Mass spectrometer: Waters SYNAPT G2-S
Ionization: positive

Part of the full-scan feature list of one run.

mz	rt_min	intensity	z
261.110	3.22	9.9e2	-
351.105	3.22	9.6e2	-
275.088	3.22	5.9e2	-
221.154	3.22	4.9e2	-
131.952	3.22	3.6e2	-
229.141	3.28	1.8e3	-
287.147	3.28	1.6e3	-
409.183	3.28	1.4e3	-
175.148	3.28	1.3e3	-
386.150	3.28	1.3e3	-
401.114	3.28	9.0e2	-
341.119	3.28	8.8e2	-
225.124	3.28	5.3e2	-
140.069	3.36	2.1e3	-
121.102	3.36	1.6e3	-
179.991	3.36	6.1e2	-
314.140	3.36	5.5e2	-
469.178	3.42	1.5e3	-
401.141	3.42	1.4e3	-
265.143	3.42	1.4e3	-
136.076	3.42	9.4e2	-
357.153	3.42	7.0e2	-
342.134	3.42	5.0e2	-
110.009	3.42	4.1e2	-
359.131	3.48	2.1e3	-
443.154	3.48	2.0e3	-
129.067	3.48	1.6e3	-
461.106	3.48	1.5e3	-
307.153	3.48	1.2e3	-
499.115	3.48	1.1e3	-
215.069	3.48	1.1e3	-
309.168	3.48	9.1e2	-
173.096	3.48	8.9e2	-
110.976	3.48	8.6e2	-
231.101	3.48	6.7e2	-
152.986	3.48	6.0e2	-
379.101	3.48	5.3e2	-
406.118	3.48	3.6e2	-
271.152	3.56	2.0e3	-
394.196	3.56	1.8e3	-
307.118	3.56	1.2e3	-
424.131	3.56	5.6e2	-
269.911	3.56	4.9e2	-
259.096	3.56	4.7e2	-
471.218	3.61	2.0e3	-
325.129	3.61	1.1e3	-
267.157	3.61	6.1e2	-
175.075	3.61	4.6e2	-
149.907	3.61	4.1e2	-
343.139	3.69	2.1e3	-
431.125	3.69	8.6e2	-
413.139	3.69	8.0e2	-
408.135	3.69	7.0e2	-
514.074	3.69	5.2e2	-
413.176	3.69	4.8e2	-
447.122	3.69	4.3e2	-
304.117	3.69	3.6e2	-
118.066	3.75	1.9e3	-
421.111	3.75	1.4e3	-
213.023	3.75	1.2e3	-
193.050	3.75	8.8e2	-
313.160	3.75	8.3e2	-
335.146	3.75	3.8e2	-
237.935	3.75	3.7e2	-
167.008	3.83	1.0e3	-
277.142	3.83	9.3e2	-
411.127	3.83	6.5e2	-
399.162	3.89	1.9e3	1
455.188	3.89	1.1e3	-
277.106	3.89	9.5e2	-
180.103	3.95	1.9e3	-
268.096	3.95	5.0e2	-
139.007	4.03	1.8e3	-
209.049	4.03	1.7e3	-
133.065	4.03	1.5e3	-
473.198	4.03	1.5e3	-
523.251	4.03	1.2e3	-
349.095	4.03	1.0e3	-
182.058	4.03	7.6e2	-
435.197	4.03	5.9e2	-
479.187	4.08	2.1e3	-
339.178	4.08	4.2e2	-
163.112	4.16	2.1e3	-
147.117	4.16	2.1e3	-
159.117	4.16	2.0e3	-
165.128	4.16	2.0e3	-
177.128	4.16	1.7e3	-
205.123	4.16	1.6e3	-
128.062	4.16	1.4e3	-
157.102	4.16	1.4e3	-
351.142	4.16	1.4e3	-
353.119	4.16	1.3e3	-
109.102	4.16	1.2e3	-
141.070	4.16	9.9e2	-
179.065	4.16	9.9e2	-
117.070	4.16	8.5e2	-
173.096	4.16	7.6e2	-
207.138	4.16	7.3e2	-
181.122	4.16	6.5e2	-
151.112	4.16	5.6e2	-
161.133	4.16	5.0e2	-
267.120	4.22	2.1e3	-
149.133	4.22	2.0e3	-
132.081	4.22	1.9e3	-
451.156	4.22	1.8e3	-
457.202	4.22	1.8e3	-
469.203	4.22	1.4e3	-
175.149	4.22	1.1e3	-
195.138	4.22	9.8e2	-
321.167	4.22	3.9e2	-
354.228	4.30	2.0e3	-
355.173	4.30	1.7e3	-
432.125	4.36	1.3e3	-
301.163	4.36	1.1e3	-
138.964	4.36	6.1e2	-
251.096	4.36	3.7e2	-
335.146	4.36	3.0e2	-
356.244	4.42	1.8e3	-
427.196	4.42	9.8e2	-
232.998	4.42	9.4e2	-
307.116	4.42	6.8e2	-
467.190	4.42	6.7e2	-
211.133	4.42	6.2e2	-
289.106	4.42	5.6e2	-
207.100	4.42	5.3e2	-
373.147	4.42	4.7e2	-
144.992	4.50	1.9e3	-
136.932	4.50	1.4e3	-
214.918	4.50	1.1e3	-
225.078	4.50	7.8e2	-
193.131	4.50	6.3e2	-
188.938	4.50	4.5e2	-
413.179	4.50	3.3e2	-
166.934	4.50	3.1e2	-
291.121	4.56	1.9e3	-
147.081	4.56	1.2e3	-
273.110	4.56	1.1e3	-
217.123	4.56	7.8e2	-
412.164	4.56	7.7e2	-
286.921	4.56	6.1e2	-
453.174	4.56	4.8e2	-
405.116	4.56	4.7e2	-
287.915	4.56	3.6e2	-
177.958	4.56	3.5e2	-
229.141	4.64	1.8e3	-
209.939	4.64	1.4e3	-
102.014	4.64	9.2e2	-
239.061	4.64	7.4e2	-
221.117	4.64	5.9e2	-
181.986	4.64	3.8e2	-
116.952	4.64	3.6e2	-
156.891	4.64	3.5e2	-
179.107	4.69	8.1e2	-
239.957	4.69	4.6e2	-
103.008	4.69	3.3e2	-
471.180	4.69	3.0e2	-
223.908	4.69	2.6e2	-
208.944	4.77	1.3e3	-
236.939	4.77	8.2e2	-
161.061	4.77	4.8e2	-
220.112	4.77	4.6e2	-
227.884	4.77	4.1e2	-
191.933	4.77	3.7e2	-
123.118	4.77	3.5e2	-
193.918	4.77	3.3e2	-
283.085	4.83	2.0e3	-
209.117	4.83	1.3e3	-
289.103	4.83	1.1e3	-
192.949	4.83	9.4e2	-
318.227	4.83	9.2e2	-
427.156	4.83	5.3e2	-
469.168	4.83	5.2e2	-
220.934	4.83	4.4e2	-
471.220	4.83	4.4e2	-
129.015	4.83	3.6e2	-
192.921	4.83	2.4e2	-
271.206	4.89	2.0e3	-
125.097	4.89	1.6e3	-
285.074	4.89	1.3e3	-
199.181	4.89	4.5e2	-
370.224	4.89	4.3e2	-
235.096	4.89	3.8e2	-
210.941	4.89	2.6e2	-
158.003	4.89	2.6e2	-
269.081	4.89	2.3e2	-
245.895	4.97	1.6e3	-
235.170	4.97	1.5e3	-
429.170	4.97	1.2e3	-
287.100	4.97	4.8e2	-
346.259	4.97	3.8e2	-
277.107	4.97	3.8e2	-
209.081	4.97	2.9e2	-
151.923	5.02	1.1e3	-
125.987	5.02	1.0e3	-
158.962	5.02	9.3e2	-
237.935	5.02	6.0e2	-
141.959	5.02	5.1e2	-
192.932	5.02	4.4e2	-
124.956	5.02	4.0e2	-
309.081	5.02	3.5e2	-
